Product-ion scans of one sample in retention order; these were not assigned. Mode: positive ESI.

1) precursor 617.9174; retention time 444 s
(321.244 | 1000)
(117.097 | 763)
(233.179 | 423)
(591.396 | 382)
(614.410 | 367)
(591.887 | 288)
(616.346 | 268)
(614.916 | 240)
(405.210 | 229)
(615.414 | 214)

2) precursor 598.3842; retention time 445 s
(598.381 | 1000)
(299.263 | 27)
(593.353 | 20)
(117.096 | 19)
(569.383 | 17)
(361.192 | 16)
(477.267 | 15)
(419.227 | 15)
(569.875 | 15)
(175.137 | 12)

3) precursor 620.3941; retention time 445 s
(620.396 | 1000)
(321.244 | 112)
(322.275 | 40)
(117.096 | 28)
(591.390 | 26)
(175.135 | 22)
(322.248 | 22)
(463.252 | 20)
(592.391 | 18)
(617.433 | 17)

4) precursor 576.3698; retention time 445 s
(576.369 | 1000)
(117.097 | 35)
(175.137 | 27)
(547.365 | 26)
(547.873 | 22)
(433.241 | 22)
(573.347 | 21)
(375.204 | 15)
(103.048 | 14)
(255.159 | 13)

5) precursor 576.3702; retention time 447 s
(576.369 | 1000)
(117.095 | 29)
(375.201 | 29)
(433.246 | 25)
(549.332 | 25)
(547.367 | 23)
(573.369 | 21)
(491.288 | 21)
(540.358 | 19)
(103.044 | 16)

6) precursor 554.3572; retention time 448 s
(554.356 | 1000)
(525.351 | 70)
(117.095 | 33)
(525.858 | 28)
(389.219 | 23)
(505.317 | 19)
(331.176 | 16)
(175.141 | 15)
(117.059 | 14)

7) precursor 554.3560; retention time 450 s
(554.357 | 1000)
(525.357 | 66)
(447.264 | 44)
(117.095 | 34)
(175.136 | 29)
(389.219 | 23)
(331.182 | 20)
(505.300 | 18)
(525.862 | 17)
(87.049 | 16)

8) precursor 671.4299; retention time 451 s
(671.429 | 1000)
(117.096 | 48)
(233.177 | 38)
(175.137 | 37)
(131.074 | 35)
(635.415 | 23)
(642.426 | 21)
(668.412 | 19)
(103.044 | 18)
(235.122 | 16)

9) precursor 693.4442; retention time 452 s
(693.443 | 1000)
(117.097 | 69)
(175.138 | 52)
(690.453 | 35)
(691.448 | 34)
(664.447 | 30)
(233.176 | 24)
(131.075 | 20)
(103.045 | 19)
(551.306 | 17)

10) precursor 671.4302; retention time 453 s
(671.429 | 1000)
(175.138 | 40)
(117.096 | 39)
(131.074 | 24)
(642.428 | 22)
(103.045 | 20)
(642.933 | 16)
(635.417 | 15)
(643.425 | 13)
(235.122 | 13)

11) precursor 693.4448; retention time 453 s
(693.442 | 1000)
(117.097 | 73)
(175.137 | 57)
(389.260 | 22)
(103.044 | 22)
(313.204 | 21)
(377.179 | 21)
(157.109 | 20)
(551.306 | 20)
(690.457 | 20)

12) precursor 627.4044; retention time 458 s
(627.404 | 1000)
(117.096 | 37)
(598.399 | 33)
(175.138 | 24)
(419.221 | 19)
(535.311 | 18)
(131.075 | 17)
(598.907 | 15)
(303.146 | 15)
(477.269 | 15)

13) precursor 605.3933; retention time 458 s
(605.392 | 1000)
(165.096 | 60)
(117.097 | 46)
(576.385 | 27)
(175.137 | 24)
(433.245 | 20)
(375.203 | 19)
(491.285 | 18)
(233.176 | 18)
(313.203 | 17)

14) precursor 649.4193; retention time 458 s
(649.418 | 1000)
(117.096 | 38)
(175.139 | 35)
(103.081 | 32)
(620.420 | 32)
(405.216 | 30)
(87.049 | 27)
(131.075 | 24)
(347.175 | 24)
(647.434 | 23)

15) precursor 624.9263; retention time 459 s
(622.030 | 1000)
(621.411 | 241)
(621.921 | 208)
(117.096 | 199)
(623.042 | 163)
(419.228 | 154)
(103.045 | 148)
(540.006 | 137)
(598.906 | 118)
(535.322 | 95)

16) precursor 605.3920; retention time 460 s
(605.391 | 1000)
(165.095 | 32)
(103.045 | 29)
(576.898 | 26)
(375.200 | 25)
(433.247 | 25)
(576.381 | 23)
(117.097 | 22)
(491.285 | 20)
(233.178 | 19)

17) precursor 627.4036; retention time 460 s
(627.404 | 1000)
(117.096 | 48)
(335.191 | 47)
(131.077 | 43)
(361.183 | 38)
(175.138 | 33)
(317.180 | 27)
(303.142 | 25)
(535.309 | 22)
(371.246 | 22)

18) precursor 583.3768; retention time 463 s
(583.376 | 1000)
(175.137 | 26)
(554.366 | 26)
(554.870 | 24)
(117.097 | 24)
(528.344 | 18)
(117.057 | 17)
(331.176 | 17)
(389.215 | 16)
(331.211 | 15)

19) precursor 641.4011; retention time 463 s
(641.402 | 1000)
(131.075 | 250)
(605.388 | 239)
(605.892 | 169)
(117.095 | 98)
(331.224 | 83)
(606.387 | 73)
(638.391 | 67)
(175.138 | 46)

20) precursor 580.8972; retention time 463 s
(117.097 | 1000)
(554.377 | 875)
(175.138 | 720)
(554.878 | 638)
(447.252 | 583)
(131.074 | 554)
(577.387 | 535)
(389.214 | 402)
(117.060 | 376)
(331.176 | 365)

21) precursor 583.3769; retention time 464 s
(583.377 | 1000)
(554.376 | 48)
(554.875 | 40)
(117.096 | 25)
(563.339 | 22)
(389.219 | 20)
(447.281 | 17)
(505.296 | 16)
(117.061 | 14)
(313.202 | 13)

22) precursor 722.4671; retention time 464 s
(722.462 | 1000)
(117.097 | 103)
(175.136 | 58)
(103.045 | 32)
(186.133 | 23)
(233.178 | 19)
(609.356 | 17)
(319.148 | 17)
(563.379 | 16)
(180.093 | 16)

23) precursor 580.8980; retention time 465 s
(554.374 | 1000)
(554.880 | 565)
(117.095 | 546)
(389.218 | 441)
(563.337 | 441)
(389.255 | 394)
(108.091 | 327)
(447.258 | 327)
(577.399 | 308)
(175.137 | 302)

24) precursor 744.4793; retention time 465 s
(744.479 | 1000)
(117.095 | 83)
(157.127 | 50)
(175.138 | 44)
(389.253 | 39)
(186.129 | 36)
(711.434 | 35)
(157.109 | 34)
(115.081 | 32)
(313.200 | 31)

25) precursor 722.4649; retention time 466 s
(722.463 | 1000)
(117.095 | 55)
(175.136 | 54)
(389.254 | 35)
(551.302 | 33)
(233.178 | 30)
(493.262 | 28)
(447.293 | 25)
(157.109 | 24)
(693.464 | 22)

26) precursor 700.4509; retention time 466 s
(700.450 | 1000)
(117.096 | 52)
(175.138 | 51)
(233.180 | 31)
(681.403 | 28)
(623.365 | 25)
(255.159 | 23)
(391.192 | 21)
(507.277 | 20)
(157.126 | 19)

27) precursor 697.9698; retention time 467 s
(117.096 | 1000)
(175.138 | 810)
(233.180 | 550)
(694.466 | 510)
(623.370 | 416)
(157.125 | 329)
(333.156 | 294)
(131.076 | 274)
(681.395 | 249)
(449.238 | 240)

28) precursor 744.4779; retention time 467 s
(744.476 | 1000)
(117.096 | 90)
(175.136 | 53)
(157.127 | 38)
(742.437 | 38)
(233.175 | 38)
(133.095 | 35)
(537.285 | 33)
(131.074 | 31)
(715.476 | 31)

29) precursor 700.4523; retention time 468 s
(700.450 | 1000)
(175.138 | 64)
(117.096 | 41)
(233.179 | 34)
(391.192 | 30)
(671.449 | 26)
(671.943 | 25)
(186.127 | 25)
(157.109 | 22)
(681.409 | 22)

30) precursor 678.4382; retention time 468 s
(678.438 | 1000)
(175.138 | 49)
(117.097 | 45)
(347.168 | 36)
(87.051 | 27)
(313.205 | 22)
(131.075 | 22)
(389.255 | 21)
(233.183 | 20)
(108.091 | 19)

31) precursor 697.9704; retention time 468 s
(694.464 | 1000)
(117.095 | 650)
(694.968 | 470)
(175.138 | 400)
(233.178 | 267)
(507.284 | 247)
(371.244 | 188)
(389.256 | 188)
(681.401 | 177)
(671.436 | 168)

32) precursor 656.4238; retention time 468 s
(656.424 | 1000)
(175.137 | 46)
(117.097 | 35)
(233.177 | 23)
(593.352 | 22)
(103.043 | 19)
(477.266 | 18)
(99.088 | 18)
(313.198 | 16)
(651.394 | 15)

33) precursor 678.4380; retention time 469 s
(678.437 | 1000)
(117.096 | 57)
(233.179 | 34)
(175.139 | 24)
(579.344 | 22)
(637.373 | 22)
(157.109 | 21)
(447.299 | 21)
(389.255 | 20)
(405.212 | 19)

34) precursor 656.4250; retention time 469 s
(656.424 | 1000)
(117.097 | 40)
(175.137 | 34)
(361.183 | 26)
(419.227 | 24)
(627.426 | 23)
(477.273 | 22)
(81.036 | 14)
(131.076 | 14)
(627.918 | 14)

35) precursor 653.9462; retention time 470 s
(175.137 | 1000)
(117.095 | 951)
(650.435 | 636)
(651.405 | 558)
(419.231 | 506)
(477.267 | 500)
(103.044 | 494)
(389.254 | 486)
(186.127 | 442)
(87.049 | 428)

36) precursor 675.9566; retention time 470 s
(117.095 | 1000)
(672.451 | 643)
(175.138 | 540)
(233.180 | 482)
(579.335 | 364)
(186.124 | 297)
(649.436 | 257)
(313.201 | 237)
(643.430 | 234)
(637.376 | 228)

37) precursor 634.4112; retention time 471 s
(634.411 | 1000)
(375.204 | 26)
(117.096 | 24)
(549.332 | 23)
(175.135 | 23)
(605.406 | 22)
(103.044 | 22)
(81.039 | 21)
(233.177 | 18)
(433.241 | 17)

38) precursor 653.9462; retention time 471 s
(117.096 | 1000)
(650.430 | 969)
(175.137 | 910)
(627.426 | 790)
(389.249 | 627)
(651.413 | 555)
(233.183 | 527)
(157.125 | 472)
(371.248 | 445)
(535.312 | 424)

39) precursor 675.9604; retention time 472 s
(672.452 | 1000)
(117.097 | 552)
(175.138 | 522)
(672.952 | 522)
(131.074 | 343)
(463.258 | 260)
(405.210 | 246)
(673.445 | 220)
(87.049 | 218)
(133.092 | 192)

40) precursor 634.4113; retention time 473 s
(634.412 | 1000)
(117.095 | 38)
(549.320 | 27)
(605.913 | 23)
(631.456 | 20)
(313.203 | 19)
(607.363 | 19)
(433.240 | 19)
(186.128 | 17)
(491.279 | 16)

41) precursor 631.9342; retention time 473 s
(117.095 | 1000)
(103.044 | 756)
(375.202 | 719)
(549.323 | 628)
(233.177 | 624)
(630.377 | 554)
(628.417 | 533)
(433.240 | 512)
(491.285 | 504)
(331.210 | 450)

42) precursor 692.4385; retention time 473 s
(692.435 | 1000)
(690.428 | 261)
(656.422 | 200)
(656.927 | 135)
(131.075 | 134)
(391.195 | 134)
(689.919 | 125)
(175.138 | 95)
(689.436 | 85)
(115.081 | 73)

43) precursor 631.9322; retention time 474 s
(628.423 | 1000)
(175.137 | 925)
(628.928 | 694)
(117.096 | 676)
(103.045 | 477)
(433.242 | 473)
(447.295 | 427)
(157.129 | 420)
(577.044 | 416)
(375.198 | 413)

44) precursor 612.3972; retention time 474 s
(612.398 | 1000)
(175.135 | 42)
(117.096 | 42)
(583.396 | 37)
(583.895 | 35)
(447.251 | 29)
(131.076 | 28)
(552.035 | 23)

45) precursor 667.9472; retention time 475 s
(634.415 | 1000)
(175.137 | 883)
(131.075 | 829)
(634.913 | 706)
(117.097 | 547)
(664.921 | 340)
(108.092 | 317)
(664.416 | 249)
(665.404 | 246)

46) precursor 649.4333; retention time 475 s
(649.437 | 1000)
(343.197 | 403)
(647.437 | 299)
(361.208 | 222)
(175.139 | 96)
(344.201 | 82)
(646.415 | 79)
(645.910 | 71)
(592.063 | 64)
(389.257 | 59)

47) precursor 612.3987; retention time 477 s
(612.399 | 1000)
(583.897 | 32)
(583.389 | 30)
(175.137 | 26)
(447.254 | 26)
(117.095 | 24)
(313.205 | 20)
(389.221 | 20)
(279.230 | 20)
(331.175 | 19)

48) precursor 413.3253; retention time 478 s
(413.326 | 1000)
(149.100 | 113)
(189.130 | 59)
(151.080 | 42)

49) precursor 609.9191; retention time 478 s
(583.899 | 1000)
(117.097 | 878)
(607.390 | 824)
(175.137 | 794)
(583.399 | 761)
(563.340 | 706)
(326.218 | 622)
(325.215 | 605)
(389.217 | 546)
(447.252 | 534)

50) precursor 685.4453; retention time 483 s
(685.446 | 1000)
(117.097 | 46)
(389.255 | 45)
(175.137 | 41)
(233.178 | 30)
(157.127 | 28)
(331.214 | 28)
(651.395 | 28)
(419.223 | 28)
(656.441 | 26)

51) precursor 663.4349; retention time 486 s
(663.434 | 1000)
(117.096 | 45)
(491.287 | 27)
(375.204 | 27)
(175.137 | 25)
(607.366 | 24)
(638.497 | 23)
(389.255 | 20)
(433.245 | 19)
(638.997 | 19)

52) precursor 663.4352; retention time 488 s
(663.433 | 1000)
(117.096 | 53)
(175.138 | 30)
(433.245 | 30)
(660.434 | 27)
(447.296 | 26)
(331.213 | 24)
(389.254 | 24)
(607.371 | 23)
(661.470 | 23)

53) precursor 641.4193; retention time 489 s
(641.422 | 1000)
(117.098 | 57)
(175.138 | 53)
(581.720 | 29)
(612.923 | 26)
(581.393 | 24)
(505.300 | 22)
(233.177 | 21)
(117.060 | 21)
(389.215 | 20)

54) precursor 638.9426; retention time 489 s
(612.421 | 1000)
(117.096 | 961)
(636.070 | 774)
(505.305 | 541)
(117.058 | 495)
(563.341 | 454)
(447.258 | 452)
(581.387 | 433)
(389.211 | 385)
(233.179 | 341)

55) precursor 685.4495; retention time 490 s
(685.448 | 1000)
(630.429 | 75)
(117.097 | 65)
(593.352 | 59)
(175.139 | 43)
(132.082 | 41)

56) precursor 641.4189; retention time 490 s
(641.419 | 1000)
(117.096 | 37)
(612.418 | 35)
(447.258 | 27)
(389.223 | 26)
(175.137 | 22)
(563.355 | 21)
(331.211 | 18)
(505.297 | 18)
(621.380 | 18)

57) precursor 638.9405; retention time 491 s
(117.096 | 1000)
(447.256 | 823)
(612.921 | 786)
(612.416 | 738)
(635.405 | 698)
(175.139 | 693)
(117.060 | 616)
(505.303 | 590)
(563.344 | 511)
(157.105 | 460)

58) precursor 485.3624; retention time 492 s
(485.362 | 1000)
(483.380 | 112)

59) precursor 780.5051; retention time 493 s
(780.506 | 1000)
(117.097 | 95)
(175.137 | 89)
(99.086 | 54)
(233.179 | 53)
(157.108 | 49)
(447.293 | 42)
(778.857 | 39)
(157.127 | 36)
(115.081 | 33)

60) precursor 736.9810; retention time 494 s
(736.981 | 1000)
(117.096 | 73)
(175.138 | 65)
(339.292 | 51)
(447.296 | 47)
(695.415 | 37)
(313.203 | 35)
(735.447 | 34)
(389.253 | 34)
(331.213 | 32)

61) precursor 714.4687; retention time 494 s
(714.466 | 1000)
(175.137 | 46)
(117.095 | 44)
(419.229 | 31)
(447.297 | 30)
(157.127 | 27)
(186.128 | 27)
(709.431 | 25)
(99.086 | 25)
(361.189 | 22)

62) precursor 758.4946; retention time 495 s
(758.492 | 1000)
(117.096 | 76)
(175.137 | 62)
(449.238 | 48)
(87.051 | 41)
(233.180 | 41)
(739.454 | 41)
(99.085 | 37)
(131.074 | 35)
(157.123 | 34)

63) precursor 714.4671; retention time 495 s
(714.466 | 1000)
(117.096 | 60)
(175.136 | 38)
(389.252 | 32)
(233.179 | 30)
(651.391 | 28)
(447.293 | 27)
(709.435 | 25)
(535.311 | 25)
(103.045 | 24)

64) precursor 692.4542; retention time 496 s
(692.453 | 1000)
(175.138 | 53)
(117.097 | 36)
(389.255 | 28)
(665.401 | 24)
(433.238 | 23)
(157.129 | 22)
(186.128 | 21)
(233.179 | 20)
(491.281 | 19)

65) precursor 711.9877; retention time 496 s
(117.097 | 1000)
(175.137 | 698)
(157.110 | 625)
(708.475 | 619)
(477.269 | 613)
(419.230 | 582)
(447.293 | 558)
(708.787 | 456)
(651.395 | 426)
(361.187 | 424)

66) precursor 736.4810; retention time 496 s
(736.479 | 1000)
(117.097 | 123)
(339.288 | 60)
(186.128 | 55)
(175.136 | 45)
(99.087 | 39)
(389.256 | 36)
(313.202 | 35)
(103.045 | 35)
(115.082 | 35)

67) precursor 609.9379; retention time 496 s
(606.724 | 1000)
(117.096 | 941)
(606.390 | 941)
(175.137 | 928)
(389.254 | 918)
(607.058 | 909)
(505.335 | 554)
(447.294 | 461)
(563.375 | 402)
(233.179 | 349)

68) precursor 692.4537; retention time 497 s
(692.454 | 1000)
(175.138 | 40)
(117.097 | 36)
(389.258 | 31)
(549.328 | 30)
(607.367 | 29)
(665.412 | 27)
(447.297 | 23)
(491.286 | 21)
(663.449 | 20)

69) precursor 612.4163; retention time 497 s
(612.416 | 1000)
(117.097 | 69)
(389.254 | 51)
(175.137 | 48)
(447.295 | 44)
(505.336 | 33)
(563.378 | 30)
(313.202 | 29)
(448.301 | 29)
(87.050 | 17)

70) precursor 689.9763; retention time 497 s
(175.138 | 1000)
(117.096 | 776)
(389.252 | 707)
(233.178 | 638)
(433.243 | 528)
(607.370 | 507)
(686.462 | 500)
(491.287 | 491)
(549.331 | 466)
(115.080 | 425)

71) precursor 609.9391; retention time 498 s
(369.354 | 1000)
(606.720 | 647)
(389.255 | 550)
(447.298 | 502)
(117.095 | 419)
(175.138 | 347)
(505.338 | 338)
(563.373 | 297)
(606.385 | 263)
(607.056 | 255)

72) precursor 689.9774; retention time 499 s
(686.470 | 1000)
(117.097 | 839)
(175.137 | 711)
(686.970 | 510)
(157.129 | 502)
(433.245 | 336)
(663.448 | 333)
(233.179 | 319)
(115.082 | 278)
(687.469 | 272)

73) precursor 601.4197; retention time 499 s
(117.097 | 1000)
(389.254 | 738)
(175.137 | 605)
(447.298 | 583)
(505.336 | 564)
(313.203 | 457)
(331.217 | 453)
(599.693 | 453)
(563.378 | 376)
(115.081 | 353)

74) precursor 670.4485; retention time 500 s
(670.442 | 1000)
(117.095 | 44)
(641.439 | 39)
(233.177 | 35)
(389.257 | 29)
(447.283 | 29)
(505.307 | 28)
(175.138 | 27)
(115.082 | 25)
(621.377 | 22)

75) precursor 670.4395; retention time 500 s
(670.440 | 1000)
(117.096 | 40)
(175.138 | 38)
(641.441 | 30)
(233.180 | 28)
(505.302 | 24)
(641.941 | 24)
(621.381 | 22)
(447.287 | 21)
(389.217 | 20)

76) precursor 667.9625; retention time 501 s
(665.100 | 1000)
(665.442 | 788)
(664.765 | 742)
(117.097 | 726)
(175.138 | 592)
(389.244 | 321)
(389.219 | 313)
(641.439 | 312)
(641.935 | 285)
(447.298 | 278)

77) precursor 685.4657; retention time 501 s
(685.463 | 1000)
(117.096 | 88)
(681.932 | 88)
(175.139 | 81)
(625.086 | 73)
(389.255 | 72)
(682.437 | 64)
(361.225 | 48)
(535.346 | 47)
(651.441 | 44)

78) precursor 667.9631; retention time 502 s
(665.100 | 1000)
(664.766 | 855)
(665.436 | 819)
(117.097 | 576)
(664.457 | 491)
(175.140 | 331)
(641.438 | 317)
(664.956 | 307)
(665.769 | 229)
(610.075 | 221)

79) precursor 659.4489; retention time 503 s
(117.095 | 1000)
(175.138 | 785)
(656.414 | 587)
(447.260 | 559)
(447.297 | 508)
(659.458 | 490)
(505.303 | 454)
(133.090 | 428)
(331.208 | 410)
(233.177 | 405)

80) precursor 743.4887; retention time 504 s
(743.489 | 1000)
(117.096 | 80)
(175.138 | 65)
(103.044 | 53)
(186.130 | 50)
(157.109 | 44)
(389.255 | 38)
(447.296 | 37)
(157.128 | 37)
(419.229 | 35)

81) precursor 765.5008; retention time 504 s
(765.501 | 1000)
(117.096 | 99)
(175.137 | 80)
(233.180 | 55)
(447.295 | 42)
(637.378 | 42)
(186.125 | 42)
(115.080 | 37)
(389.252 | 36)
(753.456 | 35)

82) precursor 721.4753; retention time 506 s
(721.474 | 1000)
(117.097 | 76)
(175.138 | 50)
(233.179 | 39)
(718.121 | 37)
(549.330 | 30)
(491.288 | 30)
(157.111 | 28)
(313.205 | 26)
(665.409 | 26)

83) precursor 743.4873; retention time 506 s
(743.487 | 1000)
(117.097 | 102)
(389.253 | 60)
(447.295 | 51)
(175.140 | 50)
(233.179 | 44)
(186.128 | 44)
(505.339 | 43)
(103.045 | 43)
(593.352 | 37)

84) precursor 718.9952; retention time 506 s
(117.096 | 1000)
(175.138 | 552)
(157.124 | 447)
(389.254 | 380)
(665.405 | 356)
(607.360 | 350)
(505.338 | 334)
(447.295 | 321)
(433.243 | 311)
(233.179 | 306)

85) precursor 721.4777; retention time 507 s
(721.475 | 1000)
(117.097 | 54)
(175.138 | 36)
(549.327 | 34)
(389.253 | 32)
(233.178 | 30)
(665.418 | 29)
(103.045 | 27)
(99.087 | 27)
(375.200 | 27)

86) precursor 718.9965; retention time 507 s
(117.097 | 1000)
(115.083 | 577)
(175.137 | 512)
(433.245 | 467)
(375.204 | 432)
(233.178 | 412)
(715.474 | 389)
(505.341 | 386)
(665.414 | 381)
(331.213 | 369)

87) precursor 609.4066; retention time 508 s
(606.398 | 1000)
(606.060 | 786)
(606.735 | 668)
(447.296 | 207)
(117.096 | 147)
(313.205 | 145)
(186.128 | 138)
(607.062 | 132)
(103.046 | 121)
(389.255 | 119)

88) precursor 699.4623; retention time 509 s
(699.461 | 1000)
(117.096 | 57)
(175.137 | 57)
(697.416 | 55)
(389.256 | 55)
(233.179 | 36)
(563.341 | 36)
(157.128 | 34)
(133.091 | 33)
(697.094 | 32)

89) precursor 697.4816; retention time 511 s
(117.095 | 1000)
(175.137 | 703)
(670.452 | 703)
(447.297 | 554)
(505.301 | 512)
(133.091 | 504)
(621.391 | 459)
(186.130 | 445)
(233.179 | 443)
(389.251 | 415)

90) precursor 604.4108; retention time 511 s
(117.096 | 1000)
(447.292 | 954)
(389.253 | 898)
(563.375 | 822)
(175.137 | 804)
(505.337 | 660)
(601.039 | 634)
(331.218 | 615)
(371.244 | 562)
(233.179 | 547)

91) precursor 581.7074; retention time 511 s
(581.706 | 1000)
(117.097 | 208)
(447.294 | 152)
(389.253 | 147)
(505.329 | 141)
(157.126 | 107)
(371.244 | 102)
(103.045 | 91)
(363.162 | 86)
(331.208 | 83)

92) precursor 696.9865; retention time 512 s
(117.097 | 1000)
(175.138 | 700)
(693.476 | 577)
(115.080 | 485)
(679.427 | 461)
(505.333 | 433)
(389.217 | 428)
(233.177 | 396)
(157.125 | 391)
(186.128 | 388)

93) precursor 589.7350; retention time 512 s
(447.293 | 1000)
(117.096 | 729)
(389.250 | 556)
(313.206 | 519)
(411.253 | 519)
(567.335 | 476)
(587.547 | 476)
(175.139 | 388)
(387.244 | 316)
(505.320 | 313)

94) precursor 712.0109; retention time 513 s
(710.448 | 1000)
(175.137 | 503)
(117.097 | 479)
(419.266 | 347)
(157.126 | 250)
(651.432 | 250)
(233.178 | 247)
(157.109 | 241)
(708.448 | 234)
(709.429 | 219)

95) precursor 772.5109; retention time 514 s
(772.508 | 1000)
(175.138 | 118)
(117.096 | 112)
(447.296 | 67)
(186.130 | 59)
(233.179 | 58)
(709.429 | 51)
(389.256 | 50)
(505.330 | 48)
(99.085 | 44)

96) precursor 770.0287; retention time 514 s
(175.138 | 1000)
(117.097 | 644)
(233.179 | 521)
(447.294 | 476)
(767.481 | 451)
(419.228 | 363)
(186.129 | 356)
(505.332 | 294)
(535.313 | 294)
(389.251 | 280)

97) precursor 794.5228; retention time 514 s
(794.520 | 1000)
(117.096 | 117)
(233.180 | 73)
(175.138 | 63)
(389.254 | 63)
(447.294 | 45)
(463.254 | 42)
(186.128 | 40)
(99.085 | 40)
(157.125 | 37)

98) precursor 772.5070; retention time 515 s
(772.509 | 1000)
(117.097 | 103)
(175.136 | 76)
(389.252 | 59)
(157.125 | 49)
(186.129 | 42)
(593.353 | 39)
(115.081 | 39)
(447.290 | 38)
(709.432 | 37)

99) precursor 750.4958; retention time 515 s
(750.494 | 1000)
(117.096 | 109)
(175.137 | 89)
(747.820 | 79)
(747.487 | 75)
(748.157 | 57)
(748.496 | 50)
(723.456 | 42)
(447.290 | 41)
(233.178 | 40)

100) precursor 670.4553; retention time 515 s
(670.457 | 1000)
(117.095 | 103)
(175.136 | 88)
(668.076 | 85)
(447.294 | 83)
(505.338 | 80)
(389.252 | 67)
(668.404 | 59)
(610.414 | 56)
(313.198 | 47)

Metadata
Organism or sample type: Mus musculus
MS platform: impact
Infection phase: post
Method: LC-MS C18 positive ESI, maXis Impact
Latitude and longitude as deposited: 32.84 N, 117.26 W
Treatment: Trypanosoma cruzi infection (CL+Luc)
Extract: 50% methanol
Material: feces
Health: Chagas disease (infected)
Time: day 17 post-infection
Accession: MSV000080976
